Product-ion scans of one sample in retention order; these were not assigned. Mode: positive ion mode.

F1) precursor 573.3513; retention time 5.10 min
85.0948 27.1, 121.0928 28.0, 143.1108 30.0, 155.1818 48.1, 156.1838 28.4, 172.1076 34.2, 173.1205 31.3, 176.1635 29.2, 179.1064 37.0, 193.1254 37.5, 197.0817 27.1, 199.1484 53.9, 217.1450 30.9, 217.2224 56.0, 222.1302 28.4, 227.1658 35.8, 237.1867 34.2, 245.1394 33.7, 254.1633 29.2, 287.1662 29.2, 297.1669 34.2, 299.1636 100.0, 361.2000 32.1, 385.2345 28.4, 535.3043 35.8, 555.3534 27.6, 556.3213 28.8, 571.3605 32.9

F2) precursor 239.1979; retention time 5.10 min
85.0601 21.0, 105.0342 36.5, 107.0844 22.2, 135.1210 29.0, 149.1230 25.4, 151.1106 21.8, 163.0762 42.1, 187.1582 19.0, 193.1253 14.7, 195.1437 36.5, 203.1460 28.6, 209.1801 24.2, 221.1539 15.9, 221.1704 17.9, 239.1970 100.0

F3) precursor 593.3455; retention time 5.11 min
113.0645 10.5, 155.1076 10.0, 155.1869 12.6, 165.0898 10.0, 187.1046 10.1, 201.1520 10.4, 209.1552 17.2, 217.2096 10.2, 237.1505 21.5, 239.1956 100.0, 240.1892 19.8, 283.1582 15.3, 297.1674 13.5, 299.1627 15.4, 299.1961 10.2, 301.1429 10.1, 319.1498 16.7, 325.1276 10.0, 333.1444 14.3, 351.1544 14.2, 361.2212 10.1, 406.2772 10.0, 495.2636 11.6, 519.3403 10.0, 575.2947 9.8, 575.3495 10.4, 577.3851 11.8, 591.3467 10.9

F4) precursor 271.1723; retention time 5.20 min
107.0883 3.4, 109.1050 15.3, 113.0565 7.2, 121.0978 12.0, 133.1049 14.5, 147.1148 10.2, 168.0833 9.0, 170.1042 10.4, 181.1642 8.6, 189.1548 14.2, 193.1290 7.0, 208.2060 9.2, 211.0918 5.4, 212.1342 7.2, 220.0086 11.8, 235.1583 9.7, 252.2052 13.5, 253.1861 8.8, 253.2070 6.5, 254.1879 6.6, 267.3119 5.7, 271.1739 100.0

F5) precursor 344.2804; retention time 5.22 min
93.0653 20.3, 95.0845 11.8, 113.1011 15.7, 125.0581 13.7, 125.0981 15.5, 147.1205 14.7, 163.0752 29.8, 173.1194 14.9, 175.1150 16.6, 183.1772 20.7, 203.1356 11.6, 211.1358 28.1, 217.2062 18.4, 225.1537 14.1, 227.1408 15.3, 227.1958 12.2, 235.1435 14.1, 240.2339 100.0, 241.1112 13.5, 241.2361 27.3, 248.2109 11.2, 259.2005 13.2, 275.2095 12.8, 293.2151 17.0, 309.2149 14.1, 313.2878 13.0, 325.2443 13.0, 344.2846 60.4

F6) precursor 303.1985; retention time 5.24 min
83.0878 20.8, 93.0687 15.9, 95.0472 15.9, 99.0789 14.9, 121.1029 15.2, 123.0834 18.2, 123.1163 22.0, 133.0957 13.0, 137.0958 11.8, 139.1057 14.9, 153.0999 4.0, 169.1455 9.2, 189.1777 18.5, 193.1892 11.6, 207.1858 23.2, 225.2306 10.7, 253.1558 10.4, 259.1625 11.4, 264.0907 9.7, 271.1713 100.0, 272.1745 26.8, 285.2113 9.0, 285.7879 6.4, 301.2112 12.1, 303.1993 35.1

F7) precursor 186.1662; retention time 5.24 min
87.0680 7.7, 89.0567 14.6, 100.0749 27.0, 118.9325 13.2, 123.1062 19.6, 128.1073 77.7, 142.1236 100.0, 156.1349 37.2, 167.1404 16.2, 168.1334 25.6, 170.1522 29.2, 173.1270 9.6, 182.1527 39.1, 186.1677 71.1

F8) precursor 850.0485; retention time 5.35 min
227.9291 4.7, 236.9563 3.3, 245.9388 6.9, 299.9268 3.8, 319.9373 5.4, 411.9404 3.5, 451.9446 4.1, 471.9514 3.1, 500.9861 3.2, 543.9647 7.9, 563.9677 7.2, 655.9712 5.3, 675.9703 14.3, 808.0031 100.0, 809.0105 17.2, 810.0243 3.8, 850.0480 41.8

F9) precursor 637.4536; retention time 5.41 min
99.0459 16.6, 139.0569 21.3, 165.0933 15.0, 168.1105 16.8, 171.0897 15.7, 175.1157 25.5, 184.1046 19.5, 187.1119 16.1, 223.1322 18.1, 251.1681 22.8, 301.2179 60.6, 302.2201 15.2, 308.2176 18.3, 317.0975 17.4, 319.2299 100.0, 319.3041 19.5, 320.2386 23.7, 321.1128 18.1, 321.1564 33.1, 321.2146 21.7, 321.2414 15.0, 322.1382 15.4, 323.1828 20.4, 325.1313 15.2, 337.1076 53.0, 351.1637 18.8, 521.2982 15.9, 635.3823 32.7

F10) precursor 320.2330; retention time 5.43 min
90.0492 26.2, 93.0683 21.8, 108.0865 20.8, 125.0859 15.1, 127.1147 19.6, 131.0415 16.7, 137.1423 19.6, 149.0558 22.7, 150.0595 38.2, 151.0612 100.0, 151.1137 26.2, 151.1447 23.3, 157.0928 23.3, 161.1041 16.4, 163.1212 17.3, 167.0961 17.7, 178.1143 21.4, 256.2456 15.8, 273.2401 22.4, 274.2415 18.0, 275.0624 18.9, 282.2776 34.4, 300.2950 34.7, 301.2036 67.2, 301.2267 97.5, 302.2333 31.9, 303.2216 28.7, 318.3031 90.5

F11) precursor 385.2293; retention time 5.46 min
89.0673 9.2, 107.0964 4.5, 133.0905 6.5, 151.0931 33.1, 153.0955 5.0, 155.1893 5.4, 187.0839 4.2, 193.1115 5.0, 194.1396 4.9, 199.1920 4.8, 206.1227 4.1, 217.2337 3.9, 243.2235 5.3, 282.2740 72.9, 283.2932 18.1, 284.2792 5.7, 284.3013 5.9, 291.1878 6.3, 305.2736 100.0, 306.2725 28.1, 307.2729 9.8, 351.2291 4.5, 365.2171 6.6, 365.2547 7.0, 367.2323 5.1, 383.1176 4.3, 383.2247 4.5, 383.3190 4.3

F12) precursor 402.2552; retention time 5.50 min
89.0559 5.6, 99.0473 5.2, 111.0609 5.0, 128.0776 4.4, 149.0585 7.8, 151.1001 17.3, 163.0796 6.4, 163.1152 4.1, 175.0715 6.7, 179.1080 4.0, 199.1534 4.3, 209.1112 4.8, 219.2080 4.8, 243.2409 8.6, 259.1364 4.4, 271.1298 4.9, 305.2713 100.0, 306.2714 21.9, 322.2995 29.3, 343.2184 4.5, 345.2465 5.6, 347.2189 4.0, 347.2528 4.9, 354.1747 5.6, 369.1661 6.1, 385.2308 4.4, 400.2404 4.0, 400.3105 4.6

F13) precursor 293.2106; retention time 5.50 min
95.0825 7.7, 113.0621 5.8, 135.1159 8.1, 139.0699 7.4, 145.1071 9.2, 149.0998 8.6, 158.1026 11.3, 165.1242 7.3, 167.0713 5.8, 177.1259 10.5, 177.1683 12.4, 178.0784 13.2, 183.0376 5.2, 187.1393 8.6, 193.1591 9.2, 196.1414 8.7, 220.1357 4.4, 236.1705 11.1, 245.1581 7.4, 251.1509 5.3, 257.1544 8.2, 259.2025 6.0, 265.0903 9.4, 275.2258 12.1, 277.1925 7.7, 291.2070 13.2, 291.2517 5.2, 293.2146 100.0

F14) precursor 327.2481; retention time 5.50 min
81.0684 63.5, 109.1013 60.0, 117.0539 100.0, 118.0529 57.6, 141.1281 62.4, 151.1446 89.4, 155.0983 70.6, 189.1356 83.5, 193.0849 71.8, 217.1913 51.8, 225.1482 64.7, 226.2213 68.2, 236.2135 44.7, 247.1927 31.8, 257.1311 84.7, 267.1845 70.6, 268.2578 70.6, 277.2133 58.8, 279.1998 74.1, 295.2120 56.5, 299.2657 69.4, 307.3025 68.2, 309.2069 47.1, 310.2126 81.2, 310.2469 56.5, 325.2354 50.6, 325.3150 70.6

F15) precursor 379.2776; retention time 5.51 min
99.0490 29.9, 105.0745 21.8, 107.0916 19.0, 119.0916 24.3, 121.1136 26.4, 125.0930 100.0, 127.0758 23.9, 135.0809 24.6, 149.0590 22.9, 169.1218 22.9, 174.1226 25.7, 189.1664 26.4, 190.1306 25.0, 191.1076 20.8, 193.1109 21.5, 196.1266 19.7, 211.1684 20.8, 220.1471 20.8, 223.1728 86.3, 247.1736 19.7, 267.1689 29.2, 325.2729 26.8, 332.1887 26.0, 359.2466 38.7, 360.2346 20.4, 361.2868 56.7, 362.2920 31.0, 377.2538 29.9

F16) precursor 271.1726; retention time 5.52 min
81.0670 11.3, 93.0741 12.4, 95.0909 26.9, 107.0788 29.3, 109.0950 26.9, 119.0836 12.2, 121.1034 10.5, 122.0972 13.6, 151.1030 10.2, 161.1286 10.4, 176.1442 9.5, 179.1257 11.3, 187.1337 9.6, 192.1768 13.3, 217.2040 25.8, 225.1948 9.5, 228.2187 12.0, 234.1640 9.1, 234.2267 12.0, 235.2040 15.6, 235.2227 9.8, 242.1559 10.7, 247.2147 8.9, 253.1699 11.5, 253.2002 10.5, 255.2040 12.5, 269.2186 13.6, 271.1762 100.0

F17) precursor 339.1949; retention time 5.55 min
123.0634 10.2, 137.0925 16.1, 138.1432 12.1, 151.1103 11.5, 163.0728 23.8, 201.1816 17.6, 205.1467 10.8, 216.1383 11.9, 217.1550 10.4, 223.1676 18.9, 235.1287 12.1, 238.1102 10.2, 241.0148 11.7, 273.1599 12.1, 284.1784 10.8, 294.2013 15.7, 298.2736 10.4, 304.2488 12.3, 305.1856 12.3, 320.2074 11.7, 321.2304 12.3, 323.2141 17.2, 324.2451 10.8, 325.2287 10.4, 337.0974 49.3, 337.1343 14.2, 337.2338 27.4, 339.1925 100.0

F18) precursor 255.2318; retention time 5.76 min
81.0722 10.8, 93.0689 19.4, 97.0644 17.5, 99.0807 15.2, 107.0863 8.9, 109.1066 8.5, 111.0813 11.0, 113.0964 7.2, 121.1025 17.6, 125.0996 16.3, 135.1190 10.9, 137.0610 7.6, 137.1313 9.5, 139.1143 13.7, 141.0567 8.7, 143.1060 31.9, 149.1398 8.9, 158.1189 10.2, 163.1499 12.7, 167.1407 15.6, 181.1574 18.3, 183.1795 12.1, 185.1581 9.2, 194.1966 9.1, 219.1761 7.0, 219.2101 100.0, 237.2231 80.4, 255.2347 69.9

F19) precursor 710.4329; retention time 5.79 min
89.0590 3.1, 133.0852 8.2, 177.1131 8.4, 199.2057 3.1, 243.2307 4.5, 287.2543 3.5, 569.4212 3.4, 613.4469 8.7, 614.4532 4.4, 630.4757 100.0, 631.4795 30.2, 632.4825 7.0, 635.4324 3.8

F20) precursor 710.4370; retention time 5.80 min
155.1800 4.6, 177.1117 7.1, 221.1389 3.8, 613.4494 6.0, 614.4475 3.5, 630.4758 100.0, 631.4810 31.4, 632.4922 6.9, 635.4266 6.0

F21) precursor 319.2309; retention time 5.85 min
259.2058 3.6, 287.2037 100.0, 288.2058 18.2, 289.2111 3.2, 319.2307 56.1

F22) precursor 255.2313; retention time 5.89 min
85.1031 9.3, 88.0841 13.4, 98.1075 14.6, 111.1148 10.9, 123.1230 14.2, 124.8761 7.6, 125.0938 25.3, 137.0942 9.9, 139.0776 11.7, 139.1075 17.1, 143.1038 9.9, 149.1347 9.3, 153.1269 11.7, 163.1452 25.5, 167.1398 7.4, 171.1757 8.6, 185.1503 24.5, 191.0607 7.8, 191.2169 5.6, 199.1632 9.3, 200.1776 12.6, 219.2076 57.6, 220.2133 8.8, 237.1868 10.7, 237.2241 100.0, 238.2299 13.0, 248.0040 9.3, 255.2283 55.5

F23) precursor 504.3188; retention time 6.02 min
111.0835 4.0, 117.0905 3.7, 151.0717 3.9, 151.1071 4.1, 162.1020 3.5, 166.1432 3.9, 170.1013 3.7, 170.1955 3.5, 177.1155 3.7, 217.0840 4.4, 231.1742 5.2, 239.1486 9.4, 313.1819 3.8, 315.2211 3.7, 345.2400 5.0, 349.2287 4.7, 374.2349 3.6, 397.2660 3.6, 407.3346 100.0, 408.3379 22.3, 409.3401 7.8, 424.3640 56.6, 425.3716 15.1, 471.3495 3.8, 485.3163 3.6, 501.3836 4.1, 502.3333 3.6, 504.3235 8.9

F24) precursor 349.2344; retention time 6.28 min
85.0980 6.0, 107.0727 7.0, 109.1001 4.7, 130.0713 6.3, 133.0791 5.8, 154.1221 5.3, 175.1486 10.7, 177.1323 4.5, 179.1066 4.8, 189.1614 4.0, 193.1508 5.7, 208.0952 5.8, 227.0271 6.3, 227.2007 7.0, 257.1904 11.1, 258.1870 4.6, 261.2322 4.7, 273.1863 4.2, 275.2017 4.1, 307.2240 4.2, 308.2241 4.4, 313.1772 7.2, 329.2108 5.8, 329.2543 4.2, 331.2566 4.1, 347.2747 5.0, 347.2951 4.1, 349.2338 100.0

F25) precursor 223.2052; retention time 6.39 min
93.0721 15.4, 111.0751 7.0, 121.0979 12.5, 135.1087 8.1, 149.1312 13.2, 205.1970 50.9, 206.0284 3.3, 207.1318 9.4, 223.2079 100.0

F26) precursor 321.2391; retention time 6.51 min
95.0839 3.1, 99.0778 2.4, 109.0986 1.8, 124.1230 2.2, 149.1310 2.1, 179.1368 1.6, 192.1411 2.0, 193.1847 1.7, 199.1296 3.4, 211.2077 11.1, 213.1124 1.6, 225.1911 2.3, 229.2254 2.2, 235.2187 2.7, 257.2348 2.4, 259.2094 2.0, 275.1993 1.7, 277.2193 9.4, 285.2419 15.3, 286.2502 4.5, 287.2324 1.5, 290.2118 2.0, 302.2120 2.2, 303.2500 13.1, 305.2579 6.6, 313.2189 2.9, 319.2215 13.4, 321.2390 100.0

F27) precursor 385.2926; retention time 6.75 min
104.0751 10.1, 113.0612 6.0, 141.0927 8.2, 155.1046 7.5, 171.1278 10.3, 179.0399 9.6, 195.1312 11.5, 211.1317 8.1, 257.2117 11.3, 271.0995 12.2, 283.2723 8.9, 303.2100 8.2, 303.2301 10.1, 313.1650 8.4, 321.2374 6.3, 324.3244 22.9, 325.3342 9.1, 329.2684 6.2, 329.3198 7.2, 340.3165 6.8, 351.2524 8.6, 364.2417 9.2, 366.3406 6.0, 367.3071 5.5, 381.2461 15.9, 383.1919 10.8, 383.2439 9.2, 385.2882 100.0

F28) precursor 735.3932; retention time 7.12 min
90.0610 1.3, 133.0867 1.8, 161.0992 1.5, 177.1096 1.8, 187.0301 1.1, 189.0961 1.5, 192.0834 1.1, 269.1535 1.5, 279.2408 1.3, 281.2442 1.8, 285.2745 1.2, 313.2729 6.1, 314.2769 4.8, 339.2846 7.2, 340.2859 1.2, 393.2603 1.3, 519.3209 1.2, 536.3654 1.2, 615.4463 9.7, 616.4521 3.5, 633.4579 3.2, 634.4532 2.0, 635.4598 3.0, 655.4938 9.0, 656.4910 3.6, 732.4912 2.1, 733.4644 5.7, 735.3920 100.0

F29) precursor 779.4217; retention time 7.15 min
203.0752 1.5, 239.0922 2.1, 283.1104 1.5, 313.2757 2.9, 327.1994 3.4, 383.3111 3.0, 389.2339 4.2, 423.3269 2.0, 437.1820 1.5, 441.2171 4.2, 451.2672 5.3, 452.2750 3.1, 463.2662 2.0, 659.4651 4.0, 660.4896 2.1, 677.4719 2.2, 678.4787 4.2, 679.4921 3.7, 693.9899 14.1, 694.9967 2.0, 699.5197 6.2, 700.5204 2.8, 736.0468 2.8, 737.0690 1.8, 776.4791 1.6, 777.4877 2.9, 777.5170 3.9, 779.4191 100.0

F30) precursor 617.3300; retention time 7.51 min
177.1106 0.6, 239.0855 1.0, 265.1024 0.6, 327.2009 0.7, 497.3811 6.1, 498.3821 1.9, 537.3765 2.1, 537.4349 5.1, 538.4411 1.8, 615.4160 1.0, 617.3297 100.0

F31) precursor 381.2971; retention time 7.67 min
95.0843 1.2, 109.0642 1.6, 123.0825 1.3, 125.1344 1.3, 127.0720 1.0, 133.1051 2.8, 141.0930 4.9, 151.1154 2.1, 159.1138 2.8, 172.1160 1.3, 177.1562 1.0, 211.1111 1.0, 223.0618 1.1, 235.1712 1.1, 241.2143 1.1, 273.2615 1.1, 277.2560 1.1, 291.2662 1.9, 292.2651 1.4, 295.2469 1.1, 313.2198 1.5, 331.2137 1.1, 335.2953 1.8, 345.2084 1.2, 361.3456 1.3, 363.2954 2.6, 379.2810 17.9, 381.2974 100.0

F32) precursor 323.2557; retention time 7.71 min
83.0834 8.0, 97.1040 10.1, 99.0792 7.7, 107.0825 14.1, 113.1360 11.3, 135.1184 7.9, 139.1154 8.4, 143.1057 8.7, 148.0911 9.2, 157.1326 6.9, 161.0971 10.5, 165.1611 8.7, 167.1389 10.3, 171.1426 8.0, 209.1829 8.3, 213.1826 8.5, 223.2154 8.7, 227.1941 12.5, 233.2167 12.0, 241.2104 7.6, 247.2423 10.4, 260.2398 7.2, 265.2508 25.9, 266.2453 6.9, 283.2600 24.2, 291.2693 8.3, 292.2697 7.3, 323.2547 100.0

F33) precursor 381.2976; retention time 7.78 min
97.0676 1.7, 97.1021 1.8, 109.0646 2.6, 125.0568 1.8, 145.0809 1.6, 157.9808 2.4, 179.0337 1.8, 179.1060 3.0, 180.1103 1.6, 187.1421 1.7, 201.0040 1.6, 202.0300 1.9, 207.2063 2.9, 221.1973 2.0, 223.2082 2.5, 227.1947 1.5, 257.2393 1.7, 265.7912 1.7, 268.2695 2.0, 338.3275 1.5, 338.3506 2.3, 341.1848 1.5, 347.3010 2.1, 359.1789 2.3, 363.2983 1.8, 365.3103 3.7, 379.3012 3.7, 381.2962 100.0

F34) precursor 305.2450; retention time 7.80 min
91.0543 11.7, 95.0501 14.1, 105.0660 10.1, 127.1051 16.8, 167.1072 12.3, 193.1952 10.9, 245.1929 11.9, 247.1235 11.5, 290.2824 5.5, 305.2424 100.0

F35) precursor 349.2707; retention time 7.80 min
95.0788 1.7, 137.0976 2.2, 149.1329 1.6, 179.1421 1.4, 198.1562 1.5, 200.1745 1.7, 245.2287 2.1, 305.2491 3.0, 309.0970 0.9, 309.2265 3.4, 331.2184 1.3, 347.2517 1.8, 347.2935 2.4, 349.2696 100.0

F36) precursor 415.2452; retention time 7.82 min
96.0894 4.6, 97.0641 3.2, 115.0723 4.2, 121.1031 3.2, 123.1106 2.4, 137.0536 2.9, 159.1058 2.9, 163.1199 3.0, 167.1072 2.5, 173.0954 2.4, 173.1200 3.0, 179.1435 4.4, 180.1823 2.0, 185.1355 2.8, 186.0887 3.7, 199.1116 2.5, 205.1857 3.7, 242.2184 3.0, 267.2701 3.4, 281.2421 2.0, 301.2088 2.3, 309.2704 5.6, 311.2672 2.0, 381.3266 10.9, 397.3073 2.8, 413.3824 2.4, 413.4197 2.7, 415.2448 100.0

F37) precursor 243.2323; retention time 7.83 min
95.0930 5.2, 96.0833 4.2, 97.0632 3.0, 111.0748 3.0, 159.1170 4.8, 160.0889 3.6, 165.1009 3.7, 178.1636 1.6, 193.1674 4.9, 208.1069 2.8, 215.1990 18.3, 216.2028 8.5, 241.2148 1.9, 243.2293 100.0

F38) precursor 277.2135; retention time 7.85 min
136.9962 5.4, 151.1049 9.4, 201.1221 6.0, 233.8151 2.6, 241.1413 8.4, 258.1397 7.2, 277.2145 100.0

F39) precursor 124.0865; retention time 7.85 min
123.0995 3.9, 123.2838 1.9, 124.0395 13.8, 124.0869 100.0, 124.2300 1.5

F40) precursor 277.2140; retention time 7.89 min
93.0712 5.1, 109.0979 8.4, 236.0880 5.5, 243.2056 6.9, 257.2120 6.0, 260.2460 3.9, 275.2773 6.1, 277.2122 100.0

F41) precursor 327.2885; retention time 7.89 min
87.0823 35.9, 95.0840 35.5, 97.0976 44.1, 111.1185 21.9, 123.0735 20.4, 127.1117 31.5, 136.1217 19.3, 145.8806 21.1, 152.1087 20.0, 175.1487 19.3, 189.0047 22.6, 191.1417 31.1, 195.0648 20.7, 199.1734 26.7, 205.1960 21.5, 233.2210 20.0, 238.2685 20.4, 245.2301 23.0, 247.2403 29.6, 265.2552 100.0, 266.2569 36.7, 269.2187 20.7, 270.2777 27.0, 281.2466 32.6, 281.2673 47.4, 282.2523 21.1, 299.2608 96.3, 325.2764 20.7

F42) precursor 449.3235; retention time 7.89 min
113.0986 2.1, 137.1292 2.3, 163.0740 4.8, 180.1059 2.1, 195.0999 2.7, 201.1642 1.8, 226.0593 3.6, 227.0990 1.9, 245.2345 1.6, 261.1892 2.3, 284.2384 1.7, 298.2787 1.9, 303.2267 1.5, 315.2363 1.8, 319.2608 1.6, 331.2574 2.0, 332.1569 2.7, 342.1922 2.1, 355.2947 2.1, 375.3359 1.3, 381.2164 1.4, 409.2929 1.6, 413.3683 1.3, 433.3729 1.7, 447.2445 1.6, 447.3066 7.3, 447.3461 3.2, 449.3213 100.0

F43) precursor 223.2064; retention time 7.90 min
121.0995 15.1, 125.1279 9.9, 127.1109 11.1, 136.1176 10.5, 149.1294 10.5, 205.1967 35.6, 206.1597 12.9, 207.0511 17.8, 223.2086 100.0

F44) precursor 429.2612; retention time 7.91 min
95.0837 3.5, 115.0465 2.6, 123.0755 2.3, 125.1268 2.5, 153.0893 3.3, 159.1031 3.6, 171.0943 2.3, 173.1264 3.1, 175.1457 2.3, 181.1593 4.2, 183.1395 2.2, 185.1065 2.2, 201.1613 2.7, 203.1793 2.4, 223.2015 2.9, 241.2137 3.2, 242.2268 2.5, 246.1469 2.3, 325.3341 3.0, 364.3958 2.9, 367.3374 2.4, 395.3282 4.6, 409.3322 3.9, 413.3477 15.3, 413.3743 11.8, 414.3783 2.9, 427.3022 10.5, 429.2618 100.0

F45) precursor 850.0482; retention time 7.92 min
99.0825 3.5, 149.0939 3.1, 371.1837 3.0, 417.2971 3.1, 429.2606 60.5, 430.2660 18.6, 431.3285 5.1, 431.9466 4.0, 435.3155 3.2, 441.2617 100.0, 442.2590 34.2, 443.2569 3.0, 451.9539 4.6, 458.3319 3.8, 465.3315 3.1, 497.2528 3.3, 543.9401 3.8, 543.9819 5.1, 563.9704 5.7, 675.9831 17.1, 808.0004 70.9, 809.0167 12.1, 810.0275 3.2, 847.6159 5.5, 850.0472 35.2

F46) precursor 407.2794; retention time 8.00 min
97.0639 3.5, 105.0378 6.0, 149.0580 27.2, 150.0612 11.5, 159.1147 5.3, 161.1350 3.9, 173.1232 3.6, 195.1199 8.5, 199.1557 6.0, 213.1925 5.3, 217.1558 4.2, 241.2161 100.0, 242.2191 18.8, 245.2274 4.0, 271.2376 5.0, 297.0794 3.6, 323.2296 4.7, 354.3242 4.1, 377.3283 6.6, 388.2543 7.9, 389.2392 6.0, 389.2793 6.7, 405.2969 14.3

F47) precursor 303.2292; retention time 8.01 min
119.0904 55.5, 163.1097 50.0, 188.0956 61.1, 205.0141 13.0, 207.1368 79.6, 226.2276 35.2, 243.2379 33.3, 257.2032 100.0, 258.1935 24.1, 266.1864 49.1, 267.1896 53.7, 286.2956 61.1

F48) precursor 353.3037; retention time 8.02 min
97.0990 27.7, 107.0841 26.3, 124.0873 28.6, 125.1310 24.5, 161.0881 19.2, 166.1167 32.2, 175.1497 31.2, 206.1317 25.0, 211.2002 24.5, 229.1953 21.4, 251.1992 25.9, 259.1512 25.9, 259.2385 33.0, 265.1768 34.8, 275.2085 22.3, 289.2477 17.0, 291.1823 33.0, 291.2656 54.9, 293.2767 17.4, 295.3113 17.9, 296.2898 16.5, 299.2038 17.4, 307.2632 100.0, 308.2726 21.4, 331.3041 91.5, 333.1003 16.1, 351.2563 23.7, 353.3084 66.1

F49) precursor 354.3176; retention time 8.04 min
97.1023 16.6, 107.0842 11.5, 119.0918 12.9, 125.1289 11.5, 161.1292 18.0, 174.1387 16.0, 176.0221 8.4, 181.0810 6.0, 184.1347 13.7, 198.0904 17.1, 214.1900 9.8, 255.2332 16.0, 274.2534 5.8, 277.2154 11.7, 289.0784 9.8, 291.2712 9.8, 293.1385 9.3, 307.1876 8.9, 307.2617 9.3, 308.2738 7.5, 313.2887 30.8, 329.2879 8.4, 331.3041 52.3, 332.3083 17.5, 336.2083 14.4, 349.2998 6.7, 352.1908 10.9, 354.3146 100.0

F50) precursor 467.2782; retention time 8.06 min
97.1043 5.2, 114.0652 3.4, 150.0502 3.5, 175.1502 5.0, 189.1627 8.5, 199.1467 3.4, 203.1854 3.9, 207.0812 3.6, 207.1712 6.1, 208.1823 3.4, 210.1124 3.8, 211.0843 3.6, 217.1906 4.7, 221.1902 4.7, 229.2037 5.2, 239.1530 3.5, 241.1925 4.6, 243.2099 5.3, 255.2332 4.1, 260.1727 3.8, 268.1528 3.8, 301.0666 3.6, 391.3416 5.7, 451.3603 12.5, 464.3448 5.2, 465.3090 4.6, 465.3549 6.2, 467.2770 100.0

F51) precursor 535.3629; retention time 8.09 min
107.0883 4.9, 149.1300 5.8, 159.0947 4.6, 163.1474 5.5, 167.1403 4.1, 178.0683 5.2, 183.0318 4.1, 193.1174 4.4, 205.1950 3.8, 213.1849 4.6, 223.2050 8.1, 225.1071 5.8, 237.2263 4.6, 251.2381 6.4, 269.2494 47.9, 281.2468 4.2, 281.2940 4.3, 282.2809 9.9, 311.2242 4.0, 311.2933 7.0, 333.2362 3.9, 441.3689 4.0, 477.3783 5.9, 491.3720 4.0, 532.4245 4.2, 533.3835 22.5, 533.4362 8.6, 535.3608 100.0

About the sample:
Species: Homo sapiens
Mass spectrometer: maXis
Preparation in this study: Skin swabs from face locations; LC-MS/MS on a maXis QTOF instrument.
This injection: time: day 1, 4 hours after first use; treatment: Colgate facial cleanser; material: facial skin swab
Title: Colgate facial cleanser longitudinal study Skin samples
